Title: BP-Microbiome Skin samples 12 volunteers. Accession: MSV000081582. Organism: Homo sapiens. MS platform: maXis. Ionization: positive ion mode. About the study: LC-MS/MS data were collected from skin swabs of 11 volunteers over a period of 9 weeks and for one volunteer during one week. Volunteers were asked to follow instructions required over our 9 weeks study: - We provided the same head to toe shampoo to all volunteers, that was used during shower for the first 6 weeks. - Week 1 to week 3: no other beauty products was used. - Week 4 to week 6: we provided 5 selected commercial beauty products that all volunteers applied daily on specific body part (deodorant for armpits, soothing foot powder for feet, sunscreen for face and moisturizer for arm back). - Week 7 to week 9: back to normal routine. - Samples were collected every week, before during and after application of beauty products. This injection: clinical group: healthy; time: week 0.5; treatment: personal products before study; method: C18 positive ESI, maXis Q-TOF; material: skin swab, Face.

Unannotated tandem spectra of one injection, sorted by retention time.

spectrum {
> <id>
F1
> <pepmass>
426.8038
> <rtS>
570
(90.977,394),(107.969,368),(119.099,85),(127.075,256),(151.044,223),(157.127,427),(184.891,999),(205.148,375)
(240.921,388),(245.858,414),(252.871,256),(260.813,408),(260.855,361),(283.105,309),(297.187,335),(314.182,263)
(315.965,270),(360.748,460),(365.199,289),(370.246,191),(378.806,131),(378.841,204),(384.776,243),(413.267,256)
(425.292,762)
}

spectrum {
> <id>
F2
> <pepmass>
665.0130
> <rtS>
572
(76.075,377),(101.103,360),(115.110,999),(117.092,611),(135.100,371),(173.153,668),(174.151,542),(226.947,331)
(233.178,725),(243.179,400),(298.738,377),(299.739,457),(302.700,331),(308.220,342),(310.216,365),(330.239,417)
(359.263,422),(505.331,354),(545.368,331),(570.780,377),(651.358,428),(656.202,371),(656.508,348),(656.997,371)
(657.506,525),(658.465,599),(663.460,771),(665.007,628)
}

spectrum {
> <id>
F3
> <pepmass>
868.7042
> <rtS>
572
(98.106,535),(116.055,564),(117.088,464),(127.075,464),(127.149,442),(133.108,342),(184.892,392),(216.146,392)
(226.951,535),(255.232,678),(257.240,371),(268.846,350),(269.249,999),(270.250,442),(270.714,471),(283.279,364)
(301.290,500),(330.882,514),(433.274,392),(532.824,485),(614.029,414),(699.675,350),(714.970,357),(733.507,378)
(820.614,350),(825.524,385),(828.989,478),(868.701,849)
}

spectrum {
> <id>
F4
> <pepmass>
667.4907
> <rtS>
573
(101.064,262),(115.111,423),(117.116,271),(137.106,262),(173.152,898),(175.133,279),(189.012,343),(206.140,284)
(214.153,296),(216.930,292),(226.947,364),(227.197,381),(231.198,305),(241.196,313),(243.182,495),(272.193,250)
(293.205,271),(298.743,305),(301.713,258),(307.739,288),(327.765,288),(347.291,254),(442.012,258),(487.328,402)
(664.499,999),(665.026,284),(665.515,597),(667.499,703)
}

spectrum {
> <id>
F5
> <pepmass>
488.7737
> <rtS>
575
(150.934,516),(172.805,467),(181.943,221),(219.105,516),(226.954,999),(227.202,270),(274.800,393),(284.806,295)
(286.910,352),(320.859,172),(350.808,385),(352.803,606),(353.206,336),(353.819,377),(364.997,516),(374.854,377)
(379.862,352),(398.767,369),(421.793,303),(424.812,385),(426.797,311),(440.725,237),(443.266,549),(444.803,401)
(447.352,401),(471.833,237),(486.485,401),(487.226,483)
}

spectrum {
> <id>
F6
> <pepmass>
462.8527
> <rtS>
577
(90.976,970),(99.117,398),(113.129,319),(120.987,297),(147.067,333),(158.964,999),(168.035,130),(174.141,420)
(186.005,492),(226.951,818),(227.956,239),(228.749,174),(241.131,348),(244.837,398),(277.219,391),(293.948,239)
(294.927,478),(296.864,232),(298.746,210),(302.821,282),(327.877,326),(328.882,405),(346.784,348),(350.809,319)
(352.808,326),(397.067,333),(432.803,304),(461.293,210)
}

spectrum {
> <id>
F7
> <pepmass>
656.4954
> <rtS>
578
(99.081,438),(101.102,532),(115.111,999),(133.104,365),(173.157,372),(185.130,445),(187.110,387),(214.160,423)
(215.153,467),(226.946,423),(263.098,438),(269.720,452),(272.191,379),(290.241,372),(298.872,372),(329.267,503)
(337.115,460),(353.799,365),(403.071,394),(441.744,467),(445.307,401),(488.773,445),(520.811,445),(521.151,394)
(575.434,423),(653.530,423),(654.461,460),(656.492,547)
}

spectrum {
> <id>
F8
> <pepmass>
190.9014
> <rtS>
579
(80.946,353),(117.057,376),(148.163,150),(174.963,390),(190.903,999)
}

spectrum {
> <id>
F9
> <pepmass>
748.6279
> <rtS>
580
(80.948,435),(82.942,472),(103.076,453),(157.125,759),(185.151,444),(206.132,574),(214.116,564),(237.226,453)
(253.211,601),(270.194,657),(270.263,472),(281.249,999),(282.277,749),(283.256,518),(294.213,472),(322.849,583)
(363.249,500),(408.762,481),(410.846,481),(433.762,462),(437.780,444),(497.832,481),(533.784,592),(543.732,500)
(611.809,453),(613.511,472),(746.018,537),(748.626,990)
}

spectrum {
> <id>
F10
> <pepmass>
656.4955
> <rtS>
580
(90.977,290),(117.093,478),(137.138,265),(138.102,243),(173.153,999),(173.189,337),(205.103,282),(226.959,478)
(241.196,260),(243.179,230),(252.230,243),(261.209,307),(294.940,235),(298.738,248),(305.254,235),(313.210,243)
(352.912,226),(373.197,226),(415.319,265),(420.884,273),(464.779,239),(489.907,401),(540.737,226),(577.849,329)
(588.560,295),(599.373,307),(637.675,312),(654.445,470)
}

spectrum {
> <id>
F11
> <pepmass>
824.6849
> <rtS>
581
(113.133,223),(116.079,261),(135.105,282),(158.115,316),(172.105,312),(226.945,228),(231.164,337),(255.232,873)
(255.259,270),(256.235,350),(269.246,519),(283.263,232),(284.812,232),(299.266,240),(309.286,245),(352.902,274)
(359.214,270),(401.321,253),(406.739,257),(422.758,223),(424.776,245),(487.486,261),(488.870,261),(551.791,223)
(586.820,236),(655.632,261),(746.856,236),(824.680,999)
}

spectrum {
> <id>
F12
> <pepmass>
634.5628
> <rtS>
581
(107.965,113),(158.964,113),(177.116,109),(197.197,146),(214.230,99),(226.881,123),(227.199,173),(241.216,101)
(242.216,117),(255.233,999),(256.239,220),(269.260,119),(284.817,103),(296.913,105),(352.802,123),(352.893,95)
(362.920,146),(394.820,119),(420.778,92),(421.847,103),(430.905,92),(432.853,125),(572.443,117),(590.761,97)
(610.930,95),(617.543,111),(632.449,97),(634.566,629)
}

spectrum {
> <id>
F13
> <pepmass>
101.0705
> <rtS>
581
(96.236,156),(101.073,999)
}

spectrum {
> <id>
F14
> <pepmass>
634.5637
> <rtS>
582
(111.115,284),(176.972,204),(190.911,181),(203.069,215),(226.951,184),(227.194,207),(234.092,196),(248.239,181)
(255.235,999),(256.238,181),(259.019,196),(264.855,188),(269.246,200),(284.267,204),(298.869,192),(326.887,188)
(329.170,188),(352.792,196),(430.902,215),(433.274,196),(438.791,181),(462.912,181),(484.685,215),(497.070,219)
(569.085,242),(589.713,204),(631.501,219),(631.935,188)
}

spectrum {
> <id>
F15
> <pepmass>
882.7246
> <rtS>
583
(145.121,999),(145.150,244),(180.085,305),(184.897,280),(216.929,244),(217.176,231),(218.182,235),(226.951,483)
(243.061,219),(248.879,244),(269.250,244),(278.910,235),(291.244,244),(343.771,227),(357.313,235),(378.949,256)
(383.043,256),(391.890,240),(446.810,244),(476.757,280),(480.841,252),(505.357,223),(505.413,248),(578.475,252)
(728.664,235),(793.619,231),(865.706,349),(882.715,374)
}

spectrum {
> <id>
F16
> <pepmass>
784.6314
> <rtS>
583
(87.044,191),(150.976,191),(190.028,225),(216.927,205),(218.922,212),(226.954,312),(233.178,250),(241.217,215)
(247.211,239),(265.101,205),(268.950,194),(279.724,205),(280.895,198),(283.262,999),(293.201,187),(302.824,205)
(314.231,208),(315.985,194),(344.789,250),(350.801,187),(440.659,232),(487.793,194),(525.872,194),(647.553,191)
(683.713,236),(691.318,194),(781.529,212),(784.633,326)
}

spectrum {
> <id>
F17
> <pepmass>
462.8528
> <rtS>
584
(82.986,337),(89.064,402),(90.976,811),(97.096,311),(99.117,214),(120.994,448),(133.088,344),(158.966,539)
(183.206,305),(184.884,266),(190.914,285),(191.109,448),(226.955,999),(226.987,422),(227.957,318),(252.877,350)
(268.970,234),(282.056,221),(296.876,260),(308.891,376),(314.245,266),(345.778,227),(393.155,253),(415.737,376)
(421.349,240),(424.153,227),(447.411,246),(461.237,208)
}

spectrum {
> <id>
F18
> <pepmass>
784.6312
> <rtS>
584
(158.959,416),(200.959,416),(209.151,365),(227.197,403),(240.233,333),(271.237,346),(283.264,999),(284.817,403)
(296.174,500),(307.164,340),(320.863,563),(335.264,346),(339.013,340),(345.955,378),(352.903,378),(360.987,461)
(372.330,391),(384.792,410),(409.763,346),(453.720,371),(462.801,340),(553.365,333),(563.375,340),(602.268,359)
(725.496,423),(738.150,340),(782.662,416),(784.635,589)
}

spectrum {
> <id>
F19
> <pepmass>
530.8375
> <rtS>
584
(90.975,173),(94.938,207),(107.963,211),(109.978,114),(150.110,236),(158.961,156),(171.066,211),(196.862,240)
(226.951,999),(265.111,164),(265.137,245),(283.266,190),(296.862,135),(303.156,185),(324.808,223),(348.968,160)
(357.156,173),(364.857,194),(397.138,249),(447.710,114),(463.789,143),(464.997,177),(499.422,177),(510.738,160)
(513.298,169),(515.733,249),(528.383,202),(529.301,152)
}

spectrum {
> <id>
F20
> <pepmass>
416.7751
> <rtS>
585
(80.947,999),(80.961,287),(82.944,139),(120.985,208),(140.062,194),(173.098,287),(184.886,199),(190.022,157)
(196.926,287),(240.896,148),(242.847,305),(247.976,222),(250.899,92),(250.950,231),(252.881,301),(262.846,83)
(284.820,328),(305.935,157),(329.015,180),(334.206,208),(351.923,143),(410.294,130),(415.254,88)
}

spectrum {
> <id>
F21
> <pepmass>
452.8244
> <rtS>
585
(80.948,400),(90.977,641),(158.959,282),(173.077,303),(174.114,386),(184.889,372),(216.920,999),(226.949,689)
(284.827,441),(284.927,158),(285.801,296),(288.074,434),(297.139,227),(316.848,234),(318.967,158),(322.806,496)
(334.762,262),(337.857,427),(363.302,193),(383.817,538),(407.332,282),(407.794,262),(414.934,220),(435.362,310)
(437.264,482)
}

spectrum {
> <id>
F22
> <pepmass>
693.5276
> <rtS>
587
(115.111,999),(141.170,393),(173.154,356),(185.134,406),(210.767,431),(214.156,793),(215.932,356),(231.192,606)
(233.169,531),(241.233,356),(243.179,437),(255.230,518),(256.233,543),(264.861,474),(265.227,375),(272.197,481)
(273.212,443),(278.727,693),(281.255,375),(298.745,387),(337.755,381),(341.213,450),(352.805,393),(356.922,537)
(357.937,356),(527.245,362),(685.559,368),(693.520,781)
}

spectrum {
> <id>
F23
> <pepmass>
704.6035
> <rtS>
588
(95.087,157),(107.084,120),(117.092,136),(200.243,123),(200.953,178),(213.218,120),(216.921,139),(253.215,405)
(257.246,139),(267.271,148),(281.249,893),(281.325,176),(282.250,381),(285.277,134),(295.097,132),(295.257,130)
(308.262,125),(319.820,164),(367.771,134),(374.100,139),(397.003,130),(405.297,132),(470.889,130),(509.342,136)
(538.719,123),(572.405,125),(702.195,123),(704.601,999)
}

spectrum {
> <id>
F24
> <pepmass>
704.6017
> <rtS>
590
(90.978,366),(91.054,352),(95.083,366),(117.090,366),(133.090,324),(161.013,345),(177.112,429),(226.953,408)
(227.194,450),(252.249,429),(253.214,380),(267.229,999),(281.246,767),(282.253,373),(283.263,394),(284.813,324)
(295.267,324),(307.259,450),(346.783,394),(351.214,443),(371.996,338),(432.194,577),(562.356,338),(594.903,408)
(598.745,338),(702.005,415),(702.520,345),(704.604,844)
}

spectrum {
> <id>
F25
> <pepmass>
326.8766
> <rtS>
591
(82.944,164),(90.977,974),(91.879,109),(91.980,178),(101.024,233),(158.962,999),(183.109,174),(190.014,124)
(190.901,407),(191.062,138),(203.211,160),(208.921,138),(216.939,189),(219.120,189),(233.898,153),(239.128,116)
(256.150,145),(257.958,142),(261.897,120),(282.841,196),(309.223,138)
}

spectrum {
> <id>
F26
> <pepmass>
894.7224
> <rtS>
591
(90.984,344),(133.083,369),(219.220,439),(220.966,375),(235.201,331),(245.235,318),(259.163,305),(263.947,395)
(267.225,401),(271.254,420),(278.983,363),(281.247,999),(281.315,305),(325.265,388),(395.899,331),(430.910,312)
(434.670,331),(467.324,350),(553.707,407),(556.864,382),(574.733,305),(760.707,382),(784.683,305),(815.201,344)
(827.704,496),(848.576,312),(889.027,369),(894.720,821)
}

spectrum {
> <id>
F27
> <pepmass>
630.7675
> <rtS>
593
(90.975,426),(214.221,382),(223.948,441),(226.956,999),(227.955,507),(271.896,419),(276.042,330),(294.938,375)
(313.196,323),(324.788,287),(325.670,287),(339.247,463),(342.841,367),(352.143,397),(352.807,309),(371.230,478)
(402.839,433),(411.770,441),(424.108,382),(427.311,404),(429.331,382),(430.910,566),(443.258,287),(463.006,323)
(550.661,345),(562.498,301),(613.546,294),(628.586,330)
}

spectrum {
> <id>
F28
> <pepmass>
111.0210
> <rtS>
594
(100.007,999)
}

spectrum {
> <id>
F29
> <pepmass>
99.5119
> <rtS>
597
(76.932,114),(79.017,305),(82.021,149),(87.008,116),(88.003,256),(88.022,598),(89.009,104),(95.999,118)
(97.010,999),(97.027,718),(98.008,414)
}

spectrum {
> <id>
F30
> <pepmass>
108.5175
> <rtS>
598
(89.959,158),(90.944,231),(96.008,184),(97.011,466),(98.012,999),(99.018,246),(100.015,261),(100.063,33)
(101.012,463),(101.084,99),(103.855,84)
}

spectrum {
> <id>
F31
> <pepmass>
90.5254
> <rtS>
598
(79.017,462),(80.019,76),(81.013,77),(88.023,999),(88.079,38)
}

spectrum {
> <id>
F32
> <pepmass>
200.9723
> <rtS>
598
(99.971,208),(117.979,305),(119.957,213),(124.875,236),(128.951,301),(128.971,250),(132.969,185),(137.969,449)
(140.950,245),(140.992,278),(141.955,213),(155.975,264),(156.980,236),(159.970,217),(160.963,236),(160.987,643)
(161.970,634),(171.972,273),(174.991,208),(175.976,347),(176.979,185),(177.953,185),(177.970,287),(178.995,273)
(179.980,213),(184.991,384),(198.024,305),(200.976,999)
}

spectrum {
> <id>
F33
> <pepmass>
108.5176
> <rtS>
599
(74.935,140),(79.014,119),(87.004,176),(88.003,121),(88.024,121),(89.009,140),(89.967,248),(93.007,151)
(95.014,112),(95.033,171),(97.026,116),(97.940,187),(98.013,999),(100.011,130),(100.031,134),(104.041,121)
(106.016,193)
}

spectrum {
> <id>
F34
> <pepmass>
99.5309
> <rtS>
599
(79.017,385),(87.004,156),(88.004,517),(88.022,565),(88.054,124),(95.068,113),(96.011,191),(97.008,783)
(97.027,999),(98.006,369)
}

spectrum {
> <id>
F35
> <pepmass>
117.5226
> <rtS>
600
(74.936,969),(109.850,999),(115.969,575)
}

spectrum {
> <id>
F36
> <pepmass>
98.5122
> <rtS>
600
(79.020,301),(85.980,187),(87.004,922),(88.022,818),(88.918,85),(90.948,287),(91.028,170),(95.008,185)
(96.009,999),(96.924,97),(97.010,199)
}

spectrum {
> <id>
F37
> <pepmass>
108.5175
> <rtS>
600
(79.019,102),(84.041,130),(86.006,440),(87.003,999),(88.007,104),(89.961,114),(90.948,641),(91.026,136)
(95.012,242),(96.010,651),(98.014,368),(99.011,108),(100.029,155),(101.014,134),(104.015,110),(105.017,240)
}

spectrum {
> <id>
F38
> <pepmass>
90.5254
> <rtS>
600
(78.929,77),(79.017,305),(80.111,79),(87.003,246),(87.047,74),(88.005,169),(88.023,999)
}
